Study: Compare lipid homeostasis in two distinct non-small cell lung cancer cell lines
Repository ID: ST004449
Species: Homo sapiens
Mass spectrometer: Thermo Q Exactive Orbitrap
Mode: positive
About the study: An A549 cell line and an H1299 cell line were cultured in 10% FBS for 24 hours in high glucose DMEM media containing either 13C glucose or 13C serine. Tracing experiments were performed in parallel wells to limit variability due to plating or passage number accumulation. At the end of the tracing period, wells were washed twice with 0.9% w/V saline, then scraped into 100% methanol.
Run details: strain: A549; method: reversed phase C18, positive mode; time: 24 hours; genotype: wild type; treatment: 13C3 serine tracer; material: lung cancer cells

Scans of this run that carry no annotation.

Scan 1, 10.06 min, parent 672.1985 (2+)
large (>40%): 104.9922. small (<10%): 54.3384	56.8105	62.8395	67.9826	70.1830	89.0669	119.3829	125.8841	146.9814	204.1286	211.8963	221.5962	382.7064	446.9496	505.2036.

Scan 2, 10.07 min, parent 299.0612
large (>40%): 283.0484	285.0275. medium (10-40%): 73.0469	267.0172	268.9958	299.0623. small (<10%): 63.9776	75.0259	75.9079	91.0573	124.0951	227.0401	237.2988	284.0299.

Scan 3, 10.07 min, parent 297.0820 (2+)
large (>40%): 299.0610. medium (10-40%): 281.0501	283.0298. small (<10%): 73.0467	91.0572	225.0423	265.0184	266.9984.

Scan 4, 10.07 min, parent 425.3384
large (>40%): 425.3448. medium (10-40%): 365.1046. small (<10%): 51.9280	62.9818	164.9207	174.0629	181.1509	203.0521	232.9295	312.7597	321.9533.

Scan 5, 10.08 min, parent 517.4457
large (>40%): 138.8191	142.0800	171.0136	191.9182	293.0312	349.9225	356.0489	485.0652.

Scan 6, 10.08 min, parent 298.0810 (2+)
large (>40%): 300.0616. medium (10-40%): 282.0506	284.0302. small (<10%): 73.0466	91.0573	267.9991.

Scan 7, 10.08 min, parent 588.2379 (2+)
large (>40%): 52.9912	63.4933	66.2921	67.3945	94.8085	95.0849	128.9528	135.4818	144.3998	149.5773	250.1764	250.2521	253.4346	367.0584	484.8418.

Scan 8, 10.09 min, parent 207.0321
large (>40%): 60.0557	91.9913	207.0322. medium (10-40%): 50.9784	61.0589	64.8975	91.8976	156.8284.

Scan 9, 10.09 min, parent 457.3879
large (>40%): 171.0137. medium (10-40%): 153.0031	155.0188. small (<10%): 117.0363	137.0081	223.1176	239.1124	391.3043.

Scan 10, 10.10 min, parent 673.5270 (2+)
large (>40%): 184.0731. small (<10%): 86.0963	104.9921	125.0000.

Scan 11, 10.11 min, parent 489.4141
large (>40%): 59.9237	106.0188	123.9149	143.8299	372.8407.

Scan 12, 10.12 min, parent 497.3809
large (>40%): 497.3783. medium (10-40%): 51.9941	52.0318	64.8927	67.0271	91.9910	121.1293	204.7708	217.9464	465.5118.

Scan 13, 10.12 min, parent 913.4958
large (>40%): 124.9375	142.9476	509.2018	511.2171	913.4902. medium (10-40%): 103.1259	252.0974	256.0449	696.2448	705.4845.

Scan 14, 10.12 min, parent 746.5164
large (>40%): 184.0731	746.5178. medium (10-40%): 75.9940	134.8815	160.9640	177.0884	393.3904	695.7368.

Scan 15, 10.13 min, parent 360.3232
large (>40%): 360.3217. medium (10-40%): 91.0542	127.0387	268.2997. small (<10%): 57.0702	58.0653	66.9820	85.0284	93.8755	145.0492	201.0344	226.8224	324.8815.

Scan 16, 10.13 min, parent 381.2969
large (>40%): 89.1094	93.9379	242.2314	356.0409.

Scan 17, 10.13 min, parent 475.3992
large (>40%): 171.0137. medium (10-40%): 62.0297	72.0641	76.9752	91.9921	112.8957	120.1411	153.0031	155.0189	215.2532	333.8955	361.3324	366.0464	475.4029.

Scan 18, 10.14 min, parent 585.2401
large (>40%): 57.0700	61.9777	71.0854	85.1010	91.9973	95.0854	97.1013	109.1009	211.2052	246.9097	276.0415	340.0046	552.7560. medium (10-40%): 73.1059	89.9548	144.9029	302.1878.

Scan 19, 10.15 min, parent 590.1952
large (>40%): 68.0903	96.0421	111.9301	240.1956	317.2874	355.1206	483.3545	505.3930	590.1980. medium (10-40%): 62.9937	98.8921.

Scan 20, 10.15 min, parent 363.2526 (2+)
large (>40%): 57.0700	149.0231. small (<10%): 99.1167.

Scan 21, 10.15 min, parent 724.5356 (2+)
large (>40%): 180.0853	222.0966	706.5179. medium (10-40%): 91.9917	98.0930	104.6303	162.0763	355.2150	378.4860	454.7042	522.9056.

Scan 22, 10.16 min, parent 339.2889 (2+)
large (>40%): 57.0700	69.0698	81.0697	83.0854	95.0854	97.1010	339.2884. medium (10-40%): 55.0544	57.0336	67.0542	71.0854	85.1011	93.0699	97.0648	107.0853	109.1010	111.0802	111.1165	121.1011	135.1164	139.1109	149.1323.

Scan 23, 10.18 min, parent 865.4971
large (>40%): 124.9373	463.2173	509.2011	527.2148	865.4966. medium (10-40%): 121.1594	142.9484	270.7744	272.8668	481.2294	741.3628.

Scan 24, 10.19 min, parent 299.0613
large (>40%): 283.0484	285.0272. medium (10-40%): 73.0469	91.0573	268.9957	299.0617. small (<10%): 54.9354	59.0445	79.9764	80.9477	89.0588	137.9190	209.1668	227.0391.

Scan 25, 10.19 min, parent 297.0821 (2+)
large (>40%): 299.0609. medium (10-40%): 281.0501	283.0297. small (<10%): 73.0467	91.0572	225.0430	266.9982.

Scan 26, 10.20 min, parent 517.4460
large (>40%): 50.6959	86.1890	125.4820	130.3064	152.5527	198.6376	281.6303	366.4004.

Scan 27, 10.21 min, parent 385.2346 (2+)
large (>40%): 67.0542	79.0540	81.0697	91.0540	93.0697	95.0853	105.0696	119.0853	131.0853	385.2328. medium (10-40%): 55.0544	57.0336	69.0698	107.0852	117.0695	121.1007	133.1011	145.1009	147.1165	159.1162	324.3247	367.3341.

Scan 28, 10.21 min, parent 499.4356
large (>40%): 171.0136. medium (10-40%): 153.0029	155.0187	239.1129	475.3977. small (<10%): 137.0083	221.1027	223.1178	391.3064.

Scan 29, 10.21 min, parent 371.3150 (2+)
large (>40%): 101.0596	111.0438	129.0544	147.0648. medium (10-40%): 57.0700	71.0854	268.2619. small (<10%): 50.5887	55.0544	62.2284	68.0594	73.0466	83.0487	83.7347	87.0237	110.7985	123.0411	179.3767	209.8830	326.3318	348.1613.

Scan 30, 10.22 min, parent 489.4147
large (>40%): 51.1938	68.2290	77.6579	91.9987	130.9373	136.9262	172.5896	251.4470.

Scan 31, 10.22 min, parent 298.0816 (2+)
large (>40%): 300.0615. medium (10-40%): 284.0301. small (<10%): 91.0572	226.0423	267.9987	282.0504.

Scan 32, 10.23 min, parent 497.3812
large (>40%): 497.3812. medium (10-40%): 53.6851	58.4658	58.9942	60.7141	67.4582	103.3437	118.6040	157.2639	167.4792	244.2013.

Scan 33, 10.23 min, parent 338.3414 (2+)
large (>40%): 97.1011	256.2626	338.3411. medium (10-40%): 55.0545	57.0700	69.0699	71.0855	81.0697	83.0855	85.1011	95.0855	109.1012	111.0803	111.1165	114.0910	121.1009	123.1166	135.1165	303.3042	321.3159. small (<10%): 100.0755	163.1477.

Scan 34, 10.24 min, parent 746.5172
large (>40%): 746.5207. medium (10-40%): 90.8821	91.9982	124.0020	184.0734	254.9605	271.8904	422.1954	427.0808	463.3845.

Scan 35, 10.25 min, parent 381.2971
large (>40%): 381.2947. medium (10-40%): 91.9917	109.1007	119.9553	220.1683	353.3612	363.2137.

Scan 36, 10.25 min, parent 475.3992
large (>40%): 171.0142. medium (10-40%): 70.1016	220.9731	239.1126	355.7127.

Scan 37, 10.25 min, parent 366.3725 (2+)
large (>40%): 284.2941	366.3719. medium (10-40%): 203.0521	204.0558. small (<10%): 88.0755	102.0914	185.0417	186.0451.

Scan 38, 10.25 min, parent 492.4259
large (>40%): 171.0137. medium (10-40%): 153.0029	155.0187	239.1125	391.3033	475.3983. small (<10%): 57.0297	65.9675	103.9712	114.1199	171.1378	192.0012	209.0464	212.0119	212.9999	221.1021	223.1170	377.9016	466.1206.

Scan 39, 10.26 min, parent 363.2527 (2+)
large (>40%): 57.0700	149.0231. small (<10%): 99.1168.

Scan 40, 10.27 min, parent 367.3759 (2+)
large (>40%): 285.2977	367.3753. medium (10-40%): 284.2938. small (<10%): 52.6461	53.8356	55.3914	62.2791	77.5570	83.0853	91.9978	121.3349	136.4641	139.6373	167.2569	187.0461	203.0520	205.0567	214.9858	230.9805	232.9957	303.0822.

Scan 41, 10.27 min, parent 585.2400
large (>40%): 54.0269	57.0470	80.0699	89.0434	98.1122	182.9111	272.0690.

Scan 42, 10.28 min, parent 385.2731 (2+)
large (>40%): 67.0542	79.0542	81.0698	91.0543	93.0700	95.0855	105.0700	107.0852	117.0696	119.0851	131.0854	133.1009	324.3261. medium (10-40%): 55.0543	57.0337	109.1008	121.1017	143.0850	147.1165	159.1170	287.1241	385.2753.

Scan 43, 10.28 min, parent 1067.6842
large (>40%): 550.5192. medium (10-40%): 162.0757	306.3143	324.3250	568.5299. small (<10%): 95.0851	121.1010	244.2264	310.8645	532.5066	726.5424.

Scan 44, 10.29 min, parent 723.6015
large (>40%): 723.5995. medium (10-40%): 184.0726. small (<10%): 85.8954	179.8182	424.1168	445.3642.

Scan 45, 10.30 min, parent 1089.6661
large (>40%): 364.1186	522.1396	590.5085	766.5353	928.5983	1089.6620. medium (10-40%): 135.9331	262.1072	293.2024	532.5656.

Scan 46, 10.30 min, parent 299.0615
large (>40%): 285.0274. medium (10-40%): 267.0181	268.9961	283.0478	299.0622. small (<10%): 62.9819	63.0004	85.0330	91.0571	136.1470	149.8958	186.0406	227.0415	232.7767.

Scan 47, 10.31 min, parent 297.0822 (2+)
large (>40%): 299.0610. medium (10-40%): 281.0504	283.0298. small (<10%): 91.0572	225.0425	266.9983.

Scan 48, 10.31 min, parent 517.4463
large (>40%): 91.9912	108.9404	171.0120	210.0765	490.4609.

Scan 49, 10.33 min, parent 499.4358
large (>40%): 171.0137. medium (10-40%): 153.0032	155.0187	239.1124. small (<10%): 137.0082	221.1018	223.1179	391.3038	407.2956	475.3985.

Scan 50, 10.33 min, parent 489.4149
large (>40%): 65.9602	169.0849	296.1079	400.8593.

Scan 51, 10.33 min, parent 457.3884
large (>40%): 171.0136. medium (10-40%): 153.0032	155.0186. small (<10%): 137.0086	221.1015	223.1176	239.1129	391.3034.

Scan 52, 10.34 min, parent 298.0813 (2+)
large (>40%): 300.0617. medium (10-40%): 282.0506	284.0304. small (<10%): 91.0572	267.9991.

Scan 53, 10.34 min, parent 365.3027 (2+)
large (>40%): 185.0418	203.0522. small (<10%): 365.3045.

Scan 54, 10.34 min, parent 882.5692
large (>40%): 184.0732. small (<10%): 67.0543	86.0963	96.0477	102.8511	124.9993	219.9429	236.1659	249.9177	272.0399	399.9377	402.2180	449.0090	505.4179.

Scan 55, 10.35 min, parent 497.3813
large (>40%): 497.3779. medium (10-40%): 62.0389	125.8305	164.1257	187.1665	282.2665	289.2089.

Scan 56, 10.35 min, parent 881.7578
large (>40%): 91.9920	184.0732	283.0199	881.7546. medium (10-40%): 88.9953	95.0855	103.0227	111.9363	286.9902	320.8738	360.9320	532.9128	580.5291	666.9324.

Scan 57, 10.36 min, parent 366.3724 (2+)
large (>40%): 204.0558	284.2943	366.3717. medium (10-40%): 185.0412	186.0457	203.0524. small (<10%): 57.0700	83.0854	88.0754	95.2172	138.0546	144.0651	203.1781	215.0510	223.6954	251.9299.

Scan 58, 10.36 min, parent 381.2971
large (>40%): 381.2953. medium (10-40%): 91.9975	131.1143	229.0007.

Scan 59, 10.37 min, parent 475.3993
large (>40%): 171.0136. medium (10-40%): 106.9577	153.0028	155.0195	255.2474	357.1447. small (<10%): 122.0304.

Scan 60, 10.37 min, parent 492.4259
large (>40%): 171.0137. medium (10-40%): 153.0033	155.0187	239.1128	391.3057	475.3980. small (<10%): 66.0616	88.9355	101.9960	119.9676	137.0085	144.1727	184.1877	191.2109	220.2695	221.1018	223.1171	258.0897	297.0674.

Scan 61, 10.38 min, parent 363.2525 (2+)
large (>40%): 57.0700	149.0230. small (<10%): 99.1166	167.0335.

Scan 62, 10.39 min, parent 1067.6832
large (>40%): 550.5181. medium (10-40%): 162.0759	286.9899	336.0645	568.5335	713.4051. small (<10%): 100.0928.

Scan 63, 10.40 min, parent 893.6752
large (>40%): 264.2678. medium (10-40%): 252.2683	282.2791. small (<10%): 90.0801	100.9937	214.8630	507.2454	551.5543	777.2960	809.8353.
